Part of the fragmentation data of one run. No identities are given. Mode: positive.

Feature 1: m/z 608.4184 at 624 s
95.0882 [48] 155.0975 [49] 203.1278 [53] 210.0766 [71] 223.0662 [48] 227.0276 [66] 257.0688 [52] 282.2838 [94] 297.1912 [43] 299.0619 [50] 300.3000 [53] 310.3107 [71] 322.1673 [92] 327.0958 [45] 327.3388 [74] 329.0077 [47] 342.7714 [43] 350.1941 [45] 351.2216 [51] 421.2128 [48] 441.2995 [53] 448.2905 [44] 459.3284 [44] 480.3243 [72] 491.3133 [48] 495.2919 [79] 495.3489 [50] 496.2962 [74] 547.3987 [54] 547.5825 [54] 563.4327 [58] 583.7759 [48] 588.8976 [50] 605.3990 [47] 606.4142 [99] 608.4188 [100]

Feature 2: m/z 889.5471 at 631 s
98.9177 [7] 168.9922 [7] 175.0355 [7] 181.1101 [6] 184.9830 [8] 206.8877 [5] 216.9256 [5] 229.1502 [7] 234.1728 [6] 247.1206 [6] 247.8304 [7] 266.8755 [6] 333.8244 [6] 336.7656 [7] 352.7955 [7] 354.8334 [5] 367.2830 [6] 387.1732 [6] 408.2904 [5] 412.8946 [5] 447.7119 [6] 460.7993 [6] 507.2548 [8] 525.3446 [5] 555.0413 [5] 565.1137 [7] 590.8529 [5] 654.9330 [7] 656.4406 [6] 719.4667 [5] 719.5200 [7] 722.0712 [5] 846.9684 [5] 887.2809 [6] 887.5623 [10] 889.5439 [100]

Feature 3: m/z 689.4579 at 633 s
90.9852 [11] 95.0864 [13] 161.0610 [11] 207.1082 [12] 216.9259 [10] 219.1362 [10] 231.2044 [11] 249.1092 [12] 251.0898 [11] 253.8727 [9] 265.1865 [10] 267.0869 [11] 281.1295 [10] 284.8153 [10] 292.1344 [11] 308.1615 [11] 309.1330 [16] 377.2827 [9] 379.8742 [11] 408.2146 [12] 438.2942 [10] 463.2954 [10] 518.4967 [11] 551.5015 [26] 577.3289 [12] 592.5509 [11] 619.4261 [19] 622.7791 [15] 645.3470 [12] 679.3893 [13] 682.5013 [10] 685.4185 [11] 686.4391 [14] 687.4698 [14] 687.5499 [11] 689.4562 [100]

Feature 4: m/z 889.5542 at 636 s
87.0431 [10] 156.9977 [11] 175.1307 [12] 208.8947 [7] 226.9504 [7] 247.1150 [9] 287.1885 [7] 403.2261 [8] 416.8314 [7] 425.8242 [8] 465.2451 [8] 469.9134 [8] 475.3073 [7] 476.2781 [8] 588.5616 [8] 604.6234 [9] 640.4003 [8] 707.1936 [9] 722.5220 [7] 738.9764 [10] 739.7872 [7] 753.2409 [7] 762.3359 [7] 766.8928 [8] 821.6038 [9] 827.6606 [9] 829.0109 [7] 841.4087 [7] 844.8258 [8] 847.1849 [9] 878.0701 [8] 886.5626 [8] 887.0822 [7] 887.5742 [50] 887.6761 [10] 889.5521 [100]

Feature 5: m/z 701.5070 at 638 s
87.0429 [13] 115.0750 [22] 117.0926 [13] 119.0887 [12] 135.1141 [12] 139.1084 [13] 157.1253 [11] 158.1277 [12] 196.8616 [12] 203.1250 [10] 234.1821 [10] 259.2440 [12] 264.1837 [10] 293.1613 [11] 313.2667 [9] 320.1476 [10] 371.2446 [11] 408.8331 [12] 416.9076 [10] 429.2805 [10] 443.2270 [10] 449.3878 [10] 564.5046 [10] 575.4916 [10] 578.5305 [10] 589.3864 [14] 646.9301 [11] 655.4016 [11] 675.9496 [10] 681.5109 [11] 685.5117 [10] 698.4583 [20] 698.9643 [20] 699.4581 [16] 699.8786 [12] 701.5075 [100]

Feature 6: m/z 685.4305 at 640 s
97.9982 [29] 173.1125 [26] 175.0350 [31] 177.1057 [36] 184.8879 [27] 190.9004 [33] 216.9484 [32] 226.9498 [36] 227.9534 [41] 231.0825 [31] 272.1353 [32] 324.2928 [28] 326.7784 [26] 330.1326 [30] 343.7868 [28] 348.9107 [27] 360.1922 [27] 379.7834 [25] 395.2282 [27] 493.3893 [32] 495.4093 [30] 519.3740 [27] 530.3670 [28] 530.9394 [26] 535.2999 [35] 536.5056 [30] 546.8042 [27] 591.3538 [34] 604.9815 [29] 619.4075 [28] 624.4543 [30] 627.9614 [27] 646.3514 [32] 683.4377 [30] 683.6003 [30] 685.4288 [100]

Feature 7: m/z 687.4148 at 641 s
90.9756 [6] 107.0852 [8] 135.1163 [6] 158.0201 [5] 171.0997 [8] 176.0755 [6] 181.1208 [5] 218.1218 [6] 242.8485 [5] 244.8507 [6] 245.1463 [7] 270.8652 [5] 286.8058 [7] 291.0206 [6] 301.7907 [6] 309.1529 [5] 312.0362 [6] 331.1818 [6] 346.2692 [6] 347.2354 [6] 352.7991 [6] 375.2462 [6] 411.2722 [6] 456.2913 [6] 465.3552 [6] 532.3114 [6] 546.3735 [6] 576.3547 [8] 576.4883 [5] 589.9930 [7] 604.3966 [6] 618.5191 [6] 644.2677 [8] 649.0094 [8] 685.4297 [12] 687.4141 [100]

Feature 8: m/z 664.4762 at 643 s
136.0607 [12] 174.1530 [10] 193.9271 [10] 196.0618 [11] 260.1324 [18] 265.1991 [11] 278.1428 [16] 297.2186 [11] 301.7769 [10] 311.2852 [12] 320.1971 [11] 324.1399 [18] 331.2144 [11] 334.2041 [14] 336.2259 [12] 339.2875 [10] 380.2089 [23] 386.1607 [10] 395.9095 [10] 399.2509 [12] 418.2519 [10] 421.2339 [11] 436.0035 [10] 453.2814 [13] 460.3428 [11] 496.2937 [11] 497.2886 [10] 506.4000 [12] 550.3643 [13] 552.3506 [38] 553.3589 [11] 590.1669 [12] 661.4655 [24] 662.4857 [32] 662.5966 [11] 664.4763 [100]

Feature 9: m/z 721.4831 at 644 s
87.0430 [12] 107.0502 [10] 109.0982 [12] 115.1112 [10] 132.1039 [11] 136.1164 [12] 139.9749 [12] 162.9941 [11] 178.8539 [11] 197.2299 [9] 206.1478 [13] 221.0795 [11] 232.0936 [10] 239.0930 [11] 267.0845 [21] 283.0781 [11] 285.0990 [11] 294.9815 [10] 336.2405 [12] 342.1592 [17] 353.9539 [10] 354.0511 [11] 451.8985 [10] 474.9544 [11] 522.9871 [12] 554.2828 [10] 577.5161 [13] 607.3669 [11] 610.3425 [10] 650.7274 [10] 661.4658 [16] 662.4655 [16] 663.3951 [10] 663.4529 [10] 719.4648 [59] 721.4883 [100]

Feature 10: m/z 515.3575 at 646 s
87.0410 [14] 95.0844 [16] 105.0319 [16] 109.1004 [10] 119.0843 [11] 135.0022 [10] 172.0372 [12] 176.0734 [23] 184.9183 [15] 193.0093 [13] 201.2002 [12] 202.0527 [15] 239.1239 [10] 250.1679 [13] 256.2640 [27] 257.2602 [10] 268.8081 [11] 276.9420 [11] 283.2620 [12] 284.2712 [11] 311.2855 [12] 318.7938 [21] 337.7954 [12] 354.8224 [10] 355.8116 [12] 411.2701 [13] 415.8124 [9] 449.2741 [13] 451.2693 [9] 469.3144 [10] 512.3990 [10] 512.5078 [12] 513.4200 [16] 513.5049 [16] 513.5607 [11] 515.3593 [100]

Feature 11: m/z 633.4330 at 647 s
115.1091 [11] 133.1043 [13] 145.0916 [9] 193.0479 [9] 226.9499 [17] 238.8902 [10] 252.9736 [9] 254.1132 [9] 264.2644 [10] 267.0964 [9] 267.1678 [9] 306.9828 [11] 319.9198 [9] 324.9063 [14] 344.9906 [10] 363.1725 [13] 364.9514 [9] 365.0312 [13] 370.0351 [9] 408.1298 [11] 410.1846 [10] 411.2079 [10] 433.2890 [10] 449.2486 [11] 465.2738 [10] 477.3098 [10] 519.3837 [9] 521.3122 [33] 522.5599 [11] 523.3236 [11] 525.1306 [12] 602.4289 [10] 625.8182 [10] 630.4716 [9] 631.4056 [28] 633.4324 [100]

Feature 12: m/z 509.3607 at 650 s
93.0101 [8] 120.9858 [6] 124.0885 [5] 127.0400 [6] 135.0010 [6] 175.0278 [7] 176.0675 [6] 181.1210 [6] 211.0784 [5] 216.9229 [5] 256.2619 [6] 268.0494 [5] 268.3000 [6] 272.9766 [6] 283.1797 [5] 283.2641 [16] 285.1115 [11] 311.2926 [5] 316.0703 [6] 318.8082 [5] 324.2074 [6] 356.2135 [6] 361.7952 [6] 363.7868 [6] 379.8044 [7] 384.7171 [7] 397.2361 [18] 397.3035 [5] 398.2388 [8] 399.2514 [5] 465.3986 [6] 469.3080 [7] 493.5459 [6] 506.3334 [5] 507.3596 [5] 509.3594 [100]

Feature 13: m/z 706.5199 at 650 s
115.0729 [15] 118.0994 [18] 175.0375 [14] 176.0656 [24] 179.1014 [13] 198.8555 [13] 200.0880 [18] 200.1270 [15] 203.1223 [14] 206.8936 [14] 229.1505 [15] 253.2743 [19] 261.1714 [14] 281.2528 [13] 300.0600 [13] 301.2043 [14] 351.8033 [15] 383.1552 [18] 398.8543 [16] 419.8720 [13] 428.2434 [16] 436.2751 [22] 438.2819 [16] 459.1371 [15] 482.2832 [17] 505.8057 [17] 515.3554 [13] 537.2816 [16] 594.3973 [19] 595.4078 [24] 702.5084 [30] 703.5058 [19] 704.4540 [28] 704.4910 [22] 704.5337 [14] 706.5214 [100]

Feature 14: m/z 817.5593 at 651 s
134.9986 [17] 154.1287 [13] 176.0642 [13] 191.9723 [13] 203.1257 [13] 247.1140 [17] 265.1055 [14] 280.9028 [15] 289.9876 [12] 293.1752 [28] 317.2058 [16] 320.1393 [14] 332.1598 [13] 335.9785 [12] 381.1926 [17] 391.2209 [14] 464.3228 [13] 488.8932 [13] 504.1484 [13] 504.4832 [14] 505.3409 [13] 560.3749 [16] 647.5474 [14] 662.5411 [12] 704.4407 [13] 709.4302 [15] 756.5435 [13] 758.5684 [15] 762.4662 [13] 762.5981 [13] 765.1968 [14] 814.5369 [83] 815.0317 [51] 815.5413 [34] 816.0478 [14] 817.5639 [100]

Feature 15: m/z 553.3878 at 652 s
80.9531 [13] 82.9470 [11] 90.9738 [20] 148.0301 [10] 162.0692 [11] 181.9459 [10] 189.0474 [12] 199.1302 [11] 213.0173 [13] 221.0886 [14] 242.8177 [10] 242.8487 [12] 252.0104 [12] 260.0129 [9] 264.2068 [13] 284.8245 [10] 297.2531 [11] 298.3131 [14] 311.2855 [9] 312.1805 [14] 313.1813 [100] 314.1774 [18] 315.1758 [15] 359.1794 [11] 369.2083 [10] 414.2735 [13] 423.2883 [10] 440.5401 [10] 467.3604 [10] 483.3050 [10] 527.4157 [14] 530.8544 [11] 550.6239 [54] 551.3994 [16] 551.6305 [36] 553.3913 [60]

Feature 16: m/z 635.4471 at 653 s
132.1060 [4] 148.0420 [3] 150.0028 [4] 174.1502 [6] 175.0358 [4] 183.9434 [4] 184.1268 [4] 196.1062 [3] 217.0484 [3] 242.2724 [3] 286.8843 [5] 290.7288 [3] 308.3039 [3] 311.2867 [4] 325.0278 [4] 351.1765 [3] 355.2001 [5] 393.3028 [4] 409.1819 [8] 412.9992 [4] 440.8732 [4] 477.3191 [4] 511.9123 [3] 513.5373 [4] 521.3019 [16] 522.3144 [7] 523.3285 [21] 523.4149 [5] 524.3304 [8] 535.3516 [4] 553.0334 [4] 561.2117 [5] 579.3856 [5] 633.4339 [35] 633.5265 [4] 635.4471 [100]

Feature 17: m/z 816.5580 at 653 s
87.0446 [14] 117.0902 [14] 119.0906 [11] 175.0695 [11] 176.0652 [14] 184.8801 [12] 200.1242 [15] 208.1360 [12] 255.1534 [12] 271.1398 [12] 281.0948 [13] 286.1768 [14] 288.2057 [11] 289.1988 [11] 292.8817 [13] 323.1172 [17] 414.0745 [12] 435.8869 [12] 436.8129 [13] 437.2243 [13] 459.0936 [12] 475.0059 [11] 482.9958 [11] 553.3997 [14] 618.8449 [12] 619.0774 [13] 679.4656 [11] 704.4310 [20] 706.5113 [13] 707.4288 [11] 760.5227 [12] 765.4757 [11] 767.4570 [12] 814.5413 [51] 815.0307 [46] 816.5508 [100]

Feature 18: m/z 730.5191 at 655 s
99.0858 [13] 120.9658 [12] 133.0881 [14] 174.0112 [13] 200.2029 [16] 200.9434 [12] 204.1261 [16] 206.1419 [30] 226.9585 [13] 228.0860 [14] 252.7964 [15] 255.0867 [13] 279.0942 [15] 281.0984 [15] 286.1710 [14] 295.9175 [14] 312.8231 [14] 345.1971 [13] 411.1510 [16] 460.4235 [16] 465.7495 [15] 466.6895 [13] 506.2743 [12] 522.2595 [13] 528.9362 [14] 569.3411 [13] 612.3837 [15] 619.3940 [19] 685.4118 [12] 685.4482 [17] 686.4231 [15] 711.0023 [16] 727.4738 [20] 727.9786 [15] 728.5045 [44] 730.5161 [100]

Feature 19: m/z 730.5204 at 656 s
115.0791 [8] 145.0832 [6] 157.1200 [6] 159.0989 [6] 191.1218 [7] 194.0211 [7] 201.0307 [6] 203.1332 [7] 206.1374 [5] 209.0778 [7] 215.1663 [6] 239.0998 [7] 251.1870 [5] 258.1055 [6] 264.1833 [5] 276.9614 [6] 286.1743 [6] 293.2033 [8] 317.1167 [6] 353.1841 [6] 354.2342 [7] 395.1659 [8] 412.7649 [6] 471.2570 [7] 517.7581 [7] 554.3947 [6] 591.5276 [14] 592.5323 [6] 621.3746 [6] 684.5065 [5] 685.3961 [5] 685.4349 [6] 727.4561 [11] 727.9744 [25] 728.5051 [12] 730.5218 [100]

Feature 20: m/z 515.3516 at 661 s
80.9476 [13] 88.0602 [12] 103.9831 [10] 132.9826 [11] 135.0053 [14] 158.9710 [11] 175.0407 [10] 176.0626 [24] 181.0966 [14] 203.0964 [11] 208.9456 [13] 228.2292 [14] 252.9513 [11] 256.0210 [10] 256.2583 [24] 257.2694 [10] 273.1765 [15] 274.2717 [22] 283.2614 [35] 284.3110 [12] 311.2850 [8] 319.7951 [10] 325.8132 [11] 339.0749 [13] 351.1430 [10] 381.7937 [9] 453.7780 [12] 469.3145 [13] 469.3491 [13] 470.3213 [10] 473.3091 [13] 475.2877 [9] 512.4985 [9] 513.4094 [10] 513.5132 [11] 515.3566 [100]

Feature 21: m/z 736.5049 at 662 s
164.0087 [34] 167.0986 [24] 190.8972 [38] 211.0955 [25] 237.0796 [28] 238.8202 [36] 239.0900 [63] 243.1777 [32] 255.0908 [30] 257.1082 [41] 260.1224 [27] 269.1151 [23] 276.1293 [27] 279.1336 [32] 305.1646 [32] 308.1480 [28] 345.7636 [23] 394.2273 [27] 413.9749 [25] 416.9572 [30] 421.9119 [24] 432.2314 [26] 432.9715 [29] 546.7609 [23] 589.3575 [26] 593.7137 [24] 610.0072 [23] 621.3570 [25] 625.4817 [29] 626.5113 [27] 647.4243 [24] 675.4642 [27] 733.4937 [54] 733.9740 [55] 734.4932 [62] 736.4984 [100]

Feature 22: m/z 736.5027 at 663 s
85.9229 [30] 117.0951 [24] 142.1191 [23] 158.9668 [30] 193.0868 [37] 218.9279 [23] 221.0768 [44] 226.8788 [24] 233.1800 [33] 237.0726 [61] 238.1635 [29] 239.0928 [100] 240.0967 [22] 241.1011 [23] 252.0995 [24] 257.1010 [33] 263.9488 [24] 289.1427 [25] 293.1827 [26] 294.1386 [26] 295.1158 [31] 299.1146 [25] 334.1055 [28] 392.2856 [30] 402.8076 [24] 451.2202 [38] 452.2300 [23] 465.2456 [24] 550.4119 [23] 622.3869 [41] 669.4637 [27] 675.4617 [29] 732.5365 [28] 733.4809 [70] 734.4977 [48] 736.4976 [74]

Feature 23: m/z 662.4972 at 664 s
79.0612 [11] 90.9776 [11] 105.0010 [26] 165.1639 [13] 203.1309 [13] 207.0797 [17] 208.9203 [12] 217.9549 [10] 222.9163 [9] 226.9494 [14] 230.2563 [11] 230.9839 [10] 261.1106 [10] 294.0097 [9] 296.9074 [10] 319.2167 [9] 332.9720 [10] 337.1552 [11] 346.2144 [12] 351.9453 [9] 357.9752 [16] 405.2921 [11] 417.1111 [12] 420.3085 [21] 421.2870 [12] 421.3196 [15] 456.1266 [10] 466.3264 [14] 472.0052 [9] 536.1399 [13] 551.3729 [20] 552.3339 [12] 603.4794 [14] 655.7739 [11] 660.5372 [16] 662.4961 [100]

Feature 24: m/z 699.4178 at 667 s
107.9681 [4] 117.0931 [3] 132.1023 [3] 134.0148 [3] 145.0850 [3] 158.1210 [4] 175.1316 [3] 190.9005 [4] 200.1170 [4] 203.1600 [5] 208.8837 [3] 216.0961 [4] 226.9553 [6] 233.9125 [4] 257.1562 [5] 268.8355 [4] 272.7971 [4] 291.2190 [3] 296.9221 [5] 299.3179 [4] 321.2527 [3] 360.9389 [3] 471.8471 [4] 487.4986 [4] 546.3441 [3] 577.5182 [4] 578.0247 [4] 589.3591 [4] 627.4089 [5] 632.5181 [5] 637.0157 [3] 665.5510 [4] 676.4678 [3] 681.7000 [3] 696.9924 [4] 699.4175 [100]

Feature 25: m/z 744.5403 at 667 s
86.9654 [10] 87.0433 [21] 96.9197 [8] 134.9992 [7] 169.1172 [8] 203.1317 [9] 221.1812 [8] 226.9510 [13] 232.1312 [8] 235.1363 [8] 244.1378 [8] 253.0761 [7] 255.1169 [9] 297.0043 [7] 311.0415 [9] 317.0019 [7] 317.1682 [9] 332.2554 [8] 378.2618 [8] 424.9196 [7] 437.2090 [8] 440.9511 [7] 460.2600 [7] 472.2185 [7] 518.8611 [8] 521.2939 [8] 631.4012 [8] 633.4284 [9] 679.8068 [8] 684.5523 [9] 700.4116 [15] 705.1246 [7] 727.4697 [9] 739.7188 [9] 742.5228 [20] 744.5394 [100]

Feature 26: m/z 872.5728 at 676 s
87.0457 [22] 99.0858 [11] 146.0965 [14] 157.1192 [11] 162.0462 [18] 200.1238 [33] 203.1343 [22] 215.1548 [13] 226.9436 [13] 229.1421 [36] 230.1412 [13] 233.1826 [13] 234.9003 [12] 273.1864 [14] 273.2192 [16] 287.1841 [15] 319.2197 [14] 345.7255 [16] 360.2497 [11] 418.2679 [14] 420.8739 [14] 432.8294 [13] 455.9387 [12] 473.2660 [11] 474.9367 [12] 475.2834 [11] 498.8988 [12] 538.8025 [12] 765.4912 [11] 864.7051 [12] 868.1927 [14] 870.0985 [28] 870.2053 [11] 870.5981 [27] 871.0692 [13] 872.5707 [100]

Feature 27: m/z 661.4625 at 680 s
90.9747 [13] 123.0762 [10] 132.1061 [10] 148.9553 [10] 176.0623 [10] 179.0666 [10] 194.1209 [10] 212.9938 [10] 216.9214 [10] 225.0808 [17] 227.1923 [10] 243.8439 [10] 249.1842 [10] 265.0704 [13] 275.2109 [10] 279.1992 [12] 298.0279 [12] 298.2174 [14] 313.1961 [12] 317.0921 [11] 319.1841 [11] 336.2112 [11] 353.2772 [11] 357.1061 [11] 392.9405 [11] 405.8918 [11] 434.2410 [12] 459.9419 [11] 460.2276 [10] 475.3052 [12] 546.3790 [12] 549.3331 [12] 604.4616 [12] 658.5002 [39] 659.5047 [18] 661.4609 [100]

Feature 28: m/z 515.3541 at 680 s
82.9343 [13] 101.8896 [21] 102.0904 [18] 104.9951 [14] 109.1003 [17] 133.9887 [13] 158.9586 [11] 161.0179 [13] 162.0437 [14] 176.0653 [19] 209.1096 [14] 216.0861 [14] 226.9467 [10] 243.0220 [12] 244.8445 [12] 255.0043 [17] 256.2664 [31] 257.2717 [14] 264.9854 [15] 265.7918 [11] 283.2608 [12] 284.1603 [13] 284.2743 [11] 284.3178 [14] 327.3042 [13] 355.3390 [14] 363.7939 [11] 380.9864 [14] 385.0403 [12] 433.3467 [13] 447.3123 [12] 458.9874 [16] 469.3127 [12] 512.5000 [26] 513.4124 [12] 515.3521 [100]

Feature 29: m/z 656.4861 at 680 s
90.9755 [21] 158.9690 [18] 162.0462 [28] 184.8965 [16] 188.0290 [16] 192.1484 [15] 195.1360 [16] 205.1158 [17] 216.9197 [22] 222.1863 [16] 225.0728 [52] 226.9577 [16] 263.1054 [18] 265.1283 [16] 269.2578 [15] 271.1924 [15] 297.2391 [19] 299.9494 [16] 324.9026 [16] 339.6537 [15] 345.2194 [19] 354.9793 [16] 375.1037 [16] 452.7862 [19] 469.3518 [16] 477.3187 [39] 481.8546 [17] 544.3583 [68] 546.3822 [22] 549.3420 [15] 570.8081 [16] 573.3852 [16] 581.8992 [19] 587.4703 [16] 598.4684 [29] 656.4864 [100]

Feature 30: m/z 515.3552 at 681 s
59.9385 [13] 135.0009 [24] 158.0178 [9] 158.9638 [21] 174.0220 [9] 175.0347 [17] 176.0603 [9] 177.0455 [9] 184.8800 [12] 219.1126 [11] 226.9484 [9] 230.0752 [9] 237.2464 [15] 242.9231 [9] 252.8706 [12] 256.2659 [32] 263.9900 [13] 265.1670 [10] 283.2682 [21] 298.1278 [10] 312.0533 [11] 318.7903 [10] 322.1497 [11] 340.3615 [11] 373.7985 [10] 381.2996 [12] 389.0808 [9] 392.9685 [12] 443.8802 [11] 457.2647 [9] 469.3191 [9] 470.3262 [10] 471.2881 [9] 512.5140 [17] 513.4055 [15] 515.3498 [100]

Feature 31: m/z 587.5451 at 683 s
119.0905 [8] 132.9871 [7] 161.0126 [7] 162.0472 [13] 175.0364 [7] 176.0650 [8] 178.0091 [7] 184.8881 [7] 184.9827 [8] 192.0406 [6] 206.8844 [6] 226.9507 [7] 256.9043 [7] 282.9781 [8] 285.8109 [8] 287.9895 [6] 301.9767 [8] 302.0009 [7] 312.8790 [9] 313.9595 [8] 317.2119 [8] 320.8692 [6] 344.1190 [6] 346.2760 [7] 391.0821 [6] 397.1240 [12] 435.1522 [6] 461.3149 [7] 501.9443 [9] 531.4852 [6] 543.3703 [9] 544.9933 [8] 567.3690 [8] 576.9074 [6] 579.5461 [8] 587.5471 [100]

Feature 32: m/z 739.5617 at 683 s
52.9923 [18] 115.0790 [23] 156.9247 [18] 175.0355 [20] 184.8848 [17] 207.2334 [18] 229.1317 [20] 234.1521 [16] 245.1366 [19] 262.1430 [26] 271.1854 [20] 280.1628 [17] 289.2120 [17] 290.1349 [22] 308.1495 [99] 309.1603 [29] 313.9735 [17] 350.9229 [19] 391.2790 [41] 392.2917 [16] 393.3064 [16] 395.2484 [19] 459.2507 [15] 468.1115 [15] 510.9408 [16] 513.0099 [17] 575.4255 [100] 576.4324 [28] 578.5319 [16] 584.9905 [19] 614.2587 [17] 735.4404 [16] 735.4994 [21] 736.4565 [28] 737.4922 [46] 739.5512 [56]

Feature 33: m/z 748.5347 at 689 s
147.9940 [12] 174.9543 [12] 192.9570 [12] 207.0654 [11] 216.1012 [11] 226.9482 [12] 251.0923 [12] 262.1479 [17] 313.0490 [11] 316.2049 [12] 320.1490 [12] 349.2579 [12] 352.8036 [12] 362.9307 [13] 365.3699 [12] 387.2287 [12] 422.2260 [13] 442.2814 [20] 444.9912 [14] 666.5391 [15] 667.5328 [12] 684.5084 [12] 686.8091 [14] 688.5154 [31] 689.5234 [24] 702.4045 [25] 709.0284 [11] 709.3761 [42] 710.3784 [13] 711.3821 [15] 712.4044 [12] 744.5253 [17] 745.5406 [19] 746.5357 [13] 746.5847 [12] 748.5318 [100]

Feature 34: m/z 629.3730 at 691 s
90.9775 [8] 124.0840 [7] 128.9629 [8] 135.0078 [6] 135.1187 [7] 143.0990 [7] 149.0452 [7] 162.0513 [7] 165.0359 [7] 200.9548 [5] 213.0346 [7] 226.9516 [8] 229.9303 [6] 230.0569 [10] 231.1014 [6] 281.2658 [7] 312.0363 [6] 337.1342 [6] 347.1947 [5] 356.0665 [6] 371.3364 [7] 408.7686 [6] 445.2715 [6] 449.3093 [7] 457.2686 [6] 479.3533 [6] 487.3205 [6] 496.2587 [6] 498.3399 [5] 511.0946 [6] 531.0007 [7] 561.3678 [7] 561.5139 [6] 595.9910 [6] 627.6158 [6] 629.3704 [100]

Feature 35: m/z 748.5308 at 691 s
104.1109 [10] 132.9876 [10] 184.9155 [10] 195.0028 [10] 206.9049 [12] 228.0902 [17] 235.0985 [10] 246.1403 [11] 251.0959 [9] 307.1918 [17] 328.0925 [10] 340.2109 [12] 396.2696 [10] 406.3367 [11] 431.8667 [10] 442.2564 [10] 470.4294 [12] 476.3592 [10] 534.2488 [10] 554.4098 [12] 575.4199 [9] 636.3403 [9] 637.4111 [14] 666.5341 [18] 667.5363 [17] 686.5111 [9] 688.5120 [24] 690.5139 [10] 702.4030 [36] 703.3986 [13] 709.3846 [21] 711.3814 [27] 744.5283 [22] 745.5400 [16] 746.5339 [12] 748.5325 [100]

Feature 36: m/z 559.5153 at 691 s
90.9737 [10] 95.0882 [10] 135.0021 [17] 147.9962 [8] 150.9247 [7] 161.0104 [7] 162.0488 [8] 165.1330 [8] 174.9383 [8] 177.0692 [10] 220.9672 [11] 226.9550 [11] 233.9387 [7] 254.9854 [8] 256.9063 [8] 268.8276 [7] 285.8015 [8] 289.0233 [9] 326.0576 [7] 333.2037 [7] 337.1647 [15] 348.8636 [8] 352.8926 [7] 355.2230 [8] 357.1514 [8] 444.2108 [10] 449.2859 [27] 478.9225 [7] 516.3318 [10] 516.3663 [8] 519.5831 [7] 534.3959 [7] 557.3292 [8] 557.3792 [9] 557.5052 [8] 559.5137 [100]

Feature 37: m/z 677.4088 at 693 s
134.0166 [11] 135.0010 [12] 155.0038 [12] 158.9715 [13] 176.0646 [14] 200.9510 [10] 218.9217 [11] 253.2873 [14] 254.9859 [9] 270.9710 [14] 286.2997 [9] 309.1991 [16] 327.0461 [13] 334.8757 [13] 336.9744 [12] 337.9896 [13] 347.0992 [11] 354.9540 [13] 356.0898 [12] 374.6966 [10] 397.2841 [11] 403.9647 [11] 405.3203 [12] 482.3883 [10] 491.0676 [12] 495.2615 [12] 524.5715 [9] 559.5289 [9] 564.4630 [10] 595.2354 [14] 595.5168 [9] 641.4115 [11] 663.4530 [9] 675.4792 [12] 675.5870 [9] 677.4081 [100]

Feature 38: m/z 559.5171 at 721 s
90.9834 [8] 96.9213 [7] 106.9662 [8] 107.9698 [8] 135.0034 [12] 150.9836 [11] 156.9926 [7] 175.0439 [7] 176.0605 [8] 190.0439 [7] 191.0592 [9] 202.9979 [11] 216.9247 [8] 226.9495 [9] 230.9810 [10] 252.9679 [9] 273.1051 [7] 300.9909 [8] 316.2369 [9] 326.9348 [7] 353.2259 [9] 353.8314 [9] 354.9806 [8] 357.1447 [7] 423.0559 [9] 438.4196 [11] 448.2684 [7] 457.8693 [8] 504.7206 [7] 513.6157 [9] 515.3244 [7] 516.3178 [11] 536.8677 [7] 557.3633 [10] 557.4478 [7] 559.5140 [100]

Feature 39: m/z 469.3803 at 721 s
107.9698 [62] 140.9636 [64] 157.0873 [44] 162.0492 [39] 162.9987 [64] 176.0632 [27] 177.0299 [38] 178.9767 [48] 198.9679 [39] 207.9217 [55] 218.9247 [54] 226.8754 [58] 240.1584 [55] 266.1167 [40] 284.3018 [56] 287.1764 [62] 303.2195 [26] 329.1707 [25] 336.0008 [38] 342.7611 [28] 343.2250 [31] 356.9381 [57] 381.3445 [49] 427.2655 [61] 435.1707 [46] 445.1173 [44] 454.1675 [49] 466.3432 [73] 467.3640 [61] 467.4085 [35] 467.5632 [40] 467.8040 [60] 469.3806 [100]

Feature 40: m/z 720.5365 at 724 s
60.0507 [17] 87.0427 [17] 99.0797 [16] 117.1009 [15] 128.0387 [16] 145.0841 [16] 158.9708 [17] 175.1299 [16] 203.1304 [16] 226.9525 [22] 242.2860 [18] 258.1754 [17] 260.1243 [24] 287.1972 [14] 342.2188 [19] 371.2819 [17] 409.0411 [16] 413.7546 [19] 425.9825 [17] 436.2642 [24] 436.3057 [16] 448.9106 [16] 457.1571 [18] 473.2610 [16] 496.2896 [23] 497.2876 [14] 517.1741 [21] 548.3972 [19] 587.5511 [20] 589.4705 [14] 591.3592 [15] 609.4174 [30] 707.4650 [15] 717.4228 [14] 717.4724 [17] 720.5329 [100]

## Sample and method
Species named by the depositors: Homo sapiens
Instrument: maXis
Preparation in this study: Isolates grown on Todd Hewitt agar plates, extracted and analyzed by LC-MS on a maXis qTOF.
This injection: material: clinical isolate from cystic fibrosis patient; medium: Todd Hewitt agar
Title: CF Strains Todd Hewitt Agar
Repository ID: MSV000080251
